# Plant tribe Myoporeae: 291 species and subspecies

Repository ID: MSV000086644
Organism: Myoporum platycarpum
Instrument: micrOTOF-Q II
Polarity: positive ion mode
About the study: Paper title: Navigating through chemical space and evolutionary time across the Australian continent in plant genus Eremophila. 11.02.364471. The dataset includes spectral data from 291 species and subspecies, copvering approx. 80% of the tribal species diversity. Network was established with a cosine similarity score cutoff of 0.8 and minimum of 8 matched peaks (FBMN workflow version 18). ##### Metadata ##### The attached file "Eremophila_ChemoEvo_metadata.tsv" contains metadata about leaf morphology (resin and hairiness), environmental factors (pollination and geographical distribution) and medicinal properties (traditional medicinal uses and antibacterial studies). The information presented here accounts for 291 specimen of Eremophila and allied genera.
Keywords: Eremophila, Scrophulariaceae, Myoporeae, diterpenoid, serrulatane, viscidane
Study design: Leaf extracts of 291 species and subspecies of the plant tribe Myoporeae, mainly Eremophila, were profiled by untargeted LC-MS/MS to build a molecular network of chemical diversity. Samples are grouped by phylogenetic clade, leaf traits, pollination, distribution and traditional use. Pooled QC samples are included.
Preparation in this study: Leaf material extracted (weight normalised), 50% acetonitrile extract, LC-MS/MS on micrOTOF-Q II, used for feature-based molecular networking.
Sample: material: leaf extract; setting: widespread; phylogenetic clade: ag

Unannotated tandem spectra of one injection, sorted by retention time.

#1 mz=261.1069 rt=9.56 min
TOP (over 50%) at m/z 105.0692 119.0844 131.0848 135.0796 154.0769 169.1005 197.0954.
HIGH (20 to 50%) at m/z 79.0536 91.0535 95.0490 97.0278 117.0693 121.0639 128.0616 129.0710 141.0692 143.0864 155.0866 156.0942 159.0799 171.1182 181.0983 182.0712 187.1146 199.1134 215.1065 225.0872 245.1224.

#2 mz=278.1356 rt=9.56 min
TOP (over 50%) at m/z 135.0798 169.1006 197.0955 245.1182.
HIGH (20 to 50%) at m/z 69.0317 97.0260 119.0838 156.0977 159.0794 170.1036 171.1126 179.0862 181.1015 187.1107 199.1133 215.1086 225.0879 243.0989.
MID (5 to 20%) at m/z 105.0698 117.0651 129.0722 131.0841 143.0912 154.0751 159.1114 182.0743 183.0743 217.1207.

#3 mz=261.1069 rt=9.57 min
TOP (over 50%) at m/z 135.0806 169.1006 197.0970.
HIGH (20 to 50%) at m/z 91.0533 97.0296 105.0701 117.0684 119.0862 129.0677 131.0850 141.0686 143.0847 154.0768 156.0942 159.0808 161.0932 179.0878 182.0730 184.0876 187.1123 215.1059.
MID (5 to 20%) at m/z 79.0545 95.0484 121.0646 142.0754 159.1135 225.0903 243.0997.

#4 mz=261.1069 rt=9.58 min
TOP (over 50%) at m/z 169.1011 197.0965.
HIGH (20 to 50%) at m/z 79.0520 91.0546 95.0471 97.0283 105.0714 117.0700 119.0863 121.0634 128.0619 129.0688 131.0824 135.0809 141.0692 143.0862 145.0620 154.0757 155.0866 159.0802 171.1157 172.0860 179.0827 182.0709 187.1093 198.1031 199.1111 215.1070.

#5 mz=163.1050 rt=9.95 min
TOP (over 50%) at m/z 107.0490.
MID (5 to 20%) at m/z 77.0372 79.0535 91.0541 108.0508 115.0618.

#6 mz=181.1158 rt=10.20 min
TOP (over 50%) at m/z 79.0534 93.0696 107.0851 135.1149.
HIGH (20 to 50%) at m/z 81.0690 91.0552 95.0853 121.0642 121.0998 163.1122.
MID (5 to 20%) at m/z 67.0530 69.0707 77.0390 80.0580 83.0505 94.0731 97.0637 105.0711 106.0749 108.0879 109.1035 111.0432 111.0796 117.0668 119.0849 125.0575 139.0746 145.1021.

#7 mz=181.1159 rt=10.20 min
TOP (over 50%) at m/z 93.0689 107.0853 121.1009 135.1167.
HIGH (20 to 50%) at m/z 79.0557 81.0695 91.0561 95.0859 105.0705 119.0873 163.1123.
MID (5 to 20%) at m/z 67.0540 69.0696 77.0384 94.0754 107.0529 109.0627 109.0999 111.0443 120.0942 121.0630 123.0826 125.0573 130.0792 133.1120 135.0843 139.0754 145.1033.

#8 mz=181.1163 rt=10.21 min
TOP (over 50%) at m/z 93.0701 107.0852 121.1004 135.1168.
HIGH (20 to 50%) at m/z 79.0535 81.0709 91.0546 95.0844 105.0695 121.0643 145.1003 163.1117.
MID (5 to 20%) at m/z 67.0533 69.0706 71.0493 77.0368 83.0477 92.0610 97.0639 111.0419 119.0836 125.0560 133.0694 135.0812 136.1218 139.0750 151.0740 164.1289.

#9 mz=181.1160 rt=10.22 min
TOP (over 50%) at m/z 93.0695 107.0850 135.1178.
HIGH (20 to 50%) at m/z 77.0378 79.0543 81.0695 91.0535 95.0859 105.0694 119.0846 121.1004.
MID (5 to 20%) at m/z 67.0554 69.0345 69.0685 83.0865 94.0742 97.0663 108.0911 111.0412 117.0705 121.0640 122.1015 135.0834 136.1236 139.0767 145.1013 163.1118 164.1133.

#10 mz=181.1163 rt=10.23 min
TOP (over 50%) at m/z 93.0698 107.0850 121.0993 135.1181.
HIGH (20 to 50%) at m/z 67.0530 79.0541 81.0705 91.0539 95.0858 105.0704 119.0882 121.0628 145.1020 163.1105.
MID (5 to 20%) at m/z 69.0345 69.0703 71.0487 77.0359 94.0719 97.0659 111.0445 120.0931 122.1007 125.0585 130.0752 134.0749 136.1240 139.0725.

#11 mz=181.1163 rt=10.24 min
TOP (over 50%) at m/z 91.0544 93.0708 107.0853 135.1154.
HIGH (20 to 50%) at m/z 69.0680 79.0543 81.0712 95.0853 105.0701 121.0645 121.1015 145.0985 163.1120.
MID (5 to 20%) at m/z 67.0551 77.0386 80.0579 83.0902 94.0735 97.0630 107.0529 111.0413 119.0567 119.0850 122.1142 136.1213 139.0740 148.0865 151.0762.

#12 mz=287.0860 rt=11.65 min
TOP (over 50%) at m/z 147.0443 167.0345.
MID (5 to 20%) at m/z 119.0476 148.0464 168.0388.
LOW (up to 5%) at m/z 91.0525 95.0508 96.0639 123.0415 189.0872 212.0595.

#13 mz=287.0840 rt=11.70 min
TOP (over 50%) at m/z 167.0339.
HIGH (20 to 50%) at m/z 147.0438.
MID (5 to 20%) at m/z 119.0508 168.0358.
LOW (up to 5%) at m/z 95.0469 121.0693 123.0509 148.0449 189.0595.

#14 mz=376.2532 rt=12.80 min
TOP (over 50%) at m/z 209.1319 292.1950 293.1942 302.1949.

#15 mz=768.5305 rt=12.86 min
TOP (over 50%) at m/z 376.2596 393.2854.
HIGH (20 to 50%) at m/z 377.2571 394.2875.
LOW (up to 5%) at m/z 376.3734 378.2695.

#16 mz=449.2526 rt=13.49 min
TOP (over 50%) at m/z 249.1824.
HIGH (20 to 50%) at m/z 147.0450 165.0574.
MID (5 to 20%) at m/z 121.1007 133.0985 139.0714 148.0440 221.1871 231.1827 250.1831 267.1911.

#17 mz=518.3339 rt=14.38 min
TOP (over 50%) at m/z 104.1069 184.0737.
HIGH (20 to 50%) at m/z 518.3275.
MID (5 to 20%) at m/z 185.0738 258.1116 335.2706 500.3063.
LOW (up to 5%) at m/z 105.1098.

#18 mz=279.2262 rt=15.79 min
TOP (over 50%) at m/z 67.0539 81.0690 95.0844.
HIGH (20 to 50%) at m/z 109.0997.
MID (5 to 20%) at m/z 79.0523 82.0826 83.0841 85.0629 93.0700 96.0939 105.0762 107.0838 123.1131 135.0809 137.1353 143.0853.

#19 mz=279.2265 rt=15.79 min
TOP (over 50%) at m/z 67.0542 81.0681 95.0853.
HIGH (20 to 50%) at m/z 109.1016.
MID (5 to 20%) at m/z 68.0547 69.0681 83.0868 93.0695 96.0904 105.0667 107.0895 121.1003 123.1149 135.1101 137.1295 147.1140 149.1294.
LOW (up to 5%) at m/z 79.0497 119.0886 135.1462.

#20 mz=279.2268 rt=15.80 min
TOP (over 50%) at m/z 67.0538 81.0692 95.0849.
HIGH (20 to 50%) at m/z 79.0536 109.1016.
MID (5 to 20%) at m/z 59.0455 65.0383 68.0549 69.0684 71.0474 82.0726 83.0858 86.0672 93.0706 96.0877 99.0778 105.0690 107.0853 107.1148 121.0973 123.1156 127.0703 135.1186.
LOW (up to 5%) at m/z 101.0623.

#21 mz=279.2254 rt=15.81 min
TOP (over 50%) at m/z 67.0538 81.0690 95.0873.
HIGH (20 to 50%) at m/z 93.0697.
MID (5 to 20%) at m/z 79.0554 82.0730 83.0840 107.0844 109.1003 111.0635 117.0676 123.1169 133.0948 137.1465 163.1372.
LOW (up to 5%) at m/z 121.0997 131.0833 131.1153 149.1333.

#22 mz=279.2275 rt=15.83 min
TOP (over 50%) at m/z 67.0548 81.0690 95.0852.
MID (5 to 20%) at m/z 65.0438 79.0514 83.0903 91.0543 93.0708 97.0315 97.0653 97.1114 105.0717 107.0847 109.1023 110.1030 119.0896 121.0972 123.1154 135.1105 159.1148.
LOW (up to 5%) at m/z 69.0688 71.0486 82.0747 87.0493 131.1048 137.1340 145.1029.

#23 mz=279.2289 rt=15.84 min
TOP (over 50%) at m/z 67.0541 81.0692 95.0851.
MID (5 to 20%) at m/z 77.0375 79.0521 83.0853 91.0557 93.0698 96.0890 107.0849 109.0966 121.1017 123.1129 135.1144 173.1276 196.1730.
LOW (up to 5%) at m/z 70.0823 82.0686 97.0696 118.0879 163.1495.

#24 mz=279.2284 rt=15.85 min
TOP (over 50%) at m/z 67.0533 81.0688 95.0850.
HIGH (20 to 50%) at m/z 109.1009.
MID (5 to 20%) at m/z 65.0407 79.0527 82.0745 91.0501 93.0706 96.0892 107.0882 110.1012 121.1012 123.1190 131.0836 135.1145 151.1550 171.1150 199.1426.

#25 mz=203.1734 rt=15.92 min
TOP (over 50%) at m/z 105.0699 119.0836.
HIGH (20 to 50%) at m/z 81.0720 91.0531 93.0686 95.0847 107.0850 109.0994 133.1011 147.1164.
MID (5 to 20%) at m/z 67.0559 69.0709 77.0366 79.0534 106.0742 120.0882 121.0979 131.0867 134.1050 135.1214 145.1003 148.1237 160.1194 161.1311 175.1479.
LOW (up to 5%) at m/z 103.0540 147.1567 158.1087.

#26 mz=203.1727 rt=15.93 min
TOP (over 50%) at m/z 105.0692 119.0847.
HIGH (20 to 50%) at m/z 81.0689 91.0550 93.0689 95.0864 147.1167 161.1338.
MID (5 to 20%) at m/z 67.0527 69.0693 77.0372 79.0545 106.0726 107.0852 109.1005 117.0680 120.0872 121.1022 131.0856 133.1018 134.1024 145.1030 146.1065 159.1156 175.1437.
LOW (up to 5%) at m/z 123.1148 132.0934 148.1187.

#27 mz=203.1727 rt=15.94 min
TOP (over 50%) at m/z 91.0532 105.0698 119.0853 147.1161.
HIGH (20 to 50%) at m/z 81.0688 95.0860 109.1007 133.1016.
MID (5 to 20%) at m/z 67.0534 69.0706 77.0344 79.0524 93.0705 106.0745 107.0833 120.0891 121.1019 131.0848 145.1021 148.1230 159.1210 161.1304 173.1301.
LOW (up to 5%) at m/z 92.0599 108.0824 117.0706 175.1450 188.1514.

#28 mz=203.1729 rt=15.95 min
TOP (over 50%) at m/z 105.0695 119.0855 147.1147.
HIGH (20 to 50%) at m/z 81.0694 91.0538 95.0859 133.0999.
MID (5 to 20%) at m/z 67.0533 69.0686 77.0380 79.0545 93.0685 106.0754 107.0865 109.1009 117.0667 120.0915 121.1003 123.1154 131.0865 132.0901 134.1044 145.1032 148.1208 159.1180 161.1330 175.1468 203.1760.

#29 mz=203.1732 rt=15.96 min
TOP (over 50%) at m/z 105.0697 119.0850 147.1161.
HIGH (20 to 50%) at m/z 81.0694 91.0543 93.0701 95.0852 109.1014 133.1013.
MID (5 to 20%) at m/z 67.0533 69.0697 79.0539 106.0739 107.0861 117.0695 120.0900 121.1001 131.0872 134.1040 135.1158 145.1006 148.1216 159.1145 161.1301 175.1483.
LOW (up to 5%) at m/z 77.0366 83.0856 160.1234.

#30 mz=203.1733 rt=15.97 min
TOP (over 50%) at m/z 105.0690 147.1161.
HIGH (20 to 50%) at m/z 67.0540 81.0693 91.0539 93.0697 95.0858 107.0844 119.0844 133.1004.
MID (5 to 20%) at m/z 69.0695 77.0384 79.0539 106.0742 109.1004 117.0658 120.0872 121.1013 131.0837 134.1058 145.1024 148.1186 159.1153 160.1228 161.1315.
LOW (up to 5%) at m/z 92.0568 132.0918 175.1470.

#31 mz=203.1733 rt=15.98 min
TOP (over 50%) at m/z 105.0697.
HIGH (20 to 50%) at m/z 81.0695 91.0536 93.0694 95.0858 119.0851 133.1007 147.1165.
MID (5 to 20%) at m/z 67.0543 69.0691 77.0378 79.0534 106.0717 107.0852 109.1001 117.0676 121.1005 131.0838 135.1153 145.1022 148.1206 159.1152 161.1325 175.1477.
LOW (up to 5%) at m/z 120.0866 123.1158 134.1052 160.1216.

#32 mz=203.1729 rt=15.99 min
TOP (over 50%) at m/z 105.0696 119.0860 147.1165.
HIGH (20 to 50%) at m/z 79.0535 81.0692 91.0535 93.0695 95.0846 107.0847 133.1013.
MID (5 to 20%) at m/z 67.0534 69.0707 106.0738 109.1012 117.0692 120.0886 121.1017 131.0861 145.1024 148.1194 159.1143 160.1217 161.1288 175.1468 203.1750.
LOW (up to 5%) at m/z 92.0565 118.0757 173.1352.

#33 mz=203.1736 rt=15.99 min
TOP (over 50%) at m/z 105.0690 119.0860 147.1164.
HIGH (20 to 50%) at m/z 81.0696 91.0548 93.0707 95.0850 133.1011.
MID (5 to 20%) at m/z 67.0544 69.0693 77.0363 79.0530 106.0743 107.0850 109.1017 120.0880 121.1000 123.1158 131.0891 134.1019 145.1026 148.1224 159.1134 161.1322 175.1453 203.1770.
LOW (up to 5%) at m/z 117.0692 160.1228.

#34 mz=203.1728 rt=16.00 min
TOP (over 50%) at m/z 105.0691 119.0851 147.1160.
HIGH (20 to 50%) at m/z 79.0533 81.0699 91.0536 95.0840 133.1006.
MID (5 to 20%) at m/z 67.0526 69.0713 77.0366 93.0698 106.0731 107.0847 109.0994 117.0667 120.0876 121.1011 131.0839 145.1000 148.1194 159.1155 161.1309 175.1451.
LOW (up to 5%) at m/z 65.0371 92.0570 134.1043 203.1755.

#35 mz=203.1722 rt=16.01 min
TOP (over 50%) at m/z 105.0697 147.1163.
HIGH (20 to 50%) at m/z 81.0691 91.0535 95.0852 119.0852 133.0996.
MID (5 to 20%) at m/z 67.0538 69.0686 77.0384 79.0538 93.0699 106.0733 107.0847 109.1001 117.0681 121.1020 123.1127 131.0860 145.1023 148.1214 160.1227 161.1324 175.1449.
LOW (up to 5%) at m/z 103.0512 134.1015 135.1169 159.1187.

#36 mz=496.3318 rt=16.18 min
TOP (over 50%) at m/z 104.1065 184.0715 496.3346.
MID (5 to 20%) at m/z 86.0959 105.1094 125.0005 478.3395.
LOW (up to 5%) at m/z 185.0754 258.1087 313.2690 479.3477.

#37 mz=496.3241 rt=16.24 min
TOP (over 50%) at m/z 104.1071 184.0728.
MID (5 to 20%) at m/z 86.0961 185.0760 478.3204.
LOW (up to 5%) at m/z 105.1140 124.9999 479.3509.

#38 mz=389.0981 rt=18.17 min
TOP (over 50%) at m/z 105.0339.
HIGH (20 to 50%) at m/z 389.1031.
MID (5 to 20%) at m/z 77.0366 106.0362.

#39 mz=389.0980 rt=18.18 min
TOP (over 50%) at m/z 105.0325.
HIGH (20 to 50%) at m/z 389.1034.
MID (5 to 20%) at m/z 106.0324 245.2369.
LOW (up to 5%) at m/z 77.0393.

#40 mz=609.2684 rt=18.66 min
TOP (over 50%) at m/z 609.2651.
LOW (up to 5%) at m/z 477.1720 493.3848 515.1153 537.6025 591.4393.

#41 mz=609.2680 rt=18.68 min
TOP (over 50%) at m/z 609.2700.
LOW (up to 5%) at m/z 609.6952.

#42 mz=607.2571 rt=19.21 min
TOP (over 50%) at m/z 607.2512.
MID (5 to 20%) at m/z 579.2623.
LOW (up to 5%) at m/z 442.1835 547.2236.

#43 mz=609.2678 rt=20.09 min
TOP (over 50%) at m/z 609.2751.
MID (5 to 20%) at m/z 591.2560 592.3115.
LOW (up to 5%) at m/z 594.6834.

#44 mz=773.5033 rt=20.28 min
TOP (over 50%) at m/z 611.4669 612.4702.
HIGH (20 to 50%) at m/z 259.2000 335.2540.
MID (5 to 20%) at m/z 184.0724 191.1969 241.1896 259.3134 260.2123 261.2168 333.2321 336.2537 351.2974 479.3095 593.4647 612.5691 613.4645 644.6419 737.5228 738.4857 754.5165 754.6326 755.5306 756.5342.

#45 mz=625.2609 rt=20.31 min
TOP (over 50%) at m/z 625.2603.
MID (5 to 20%) at m/z 538.2600 566.2559 581.2827 608.2710.
LOW (up to 5%) at m/z 394.3163 521.2375 522.2732 536.9412 565.2420 607.2863.

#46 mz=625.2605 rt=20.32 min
TOP (over 50%) at m/z 625.2609.
MID (5 to 20%) at m/z 538.2529 565.2345 566.2536 581.3000 607.2435.
LOW (up to 5%) at m/z 522.2488 539.2532 608.2547.

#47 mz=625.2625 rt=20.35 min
TOP (over 50%) at m/z 625.2648.
LOW (up to 5%) at m/z 97.0842 142.1022 521.2568 538.2575 538.3447 539.2563 565.2373 565.3552 566.2474 581.2928 582.2934 590.2491 607.2521 607.3262 608.2603 609.2560.

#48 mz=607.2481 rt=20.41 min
TOP (over 50%) at m/z 607.2529.
MID (5 to 20%) at m/z 547.2426.
LOW (up to 5%) at m/z 432.2558.

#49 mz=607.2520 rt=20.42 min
TOP (over 50%) at m/z 607.2535.
MID (5 to 20%) at m/z 547.2318.
LOW (up to 5%) at m/z 547.2996.

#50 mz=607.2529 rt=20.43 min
TOP (over 50%) at m/z 607.2523.
LOW (up to 5%) at m/z 122.0783 416.1631 515.2308 547.2379.

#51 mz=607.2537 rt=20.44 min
TOP (over 50%) at m/z 607.2546.
LOW (up to 5%) at m/z 547.2308.
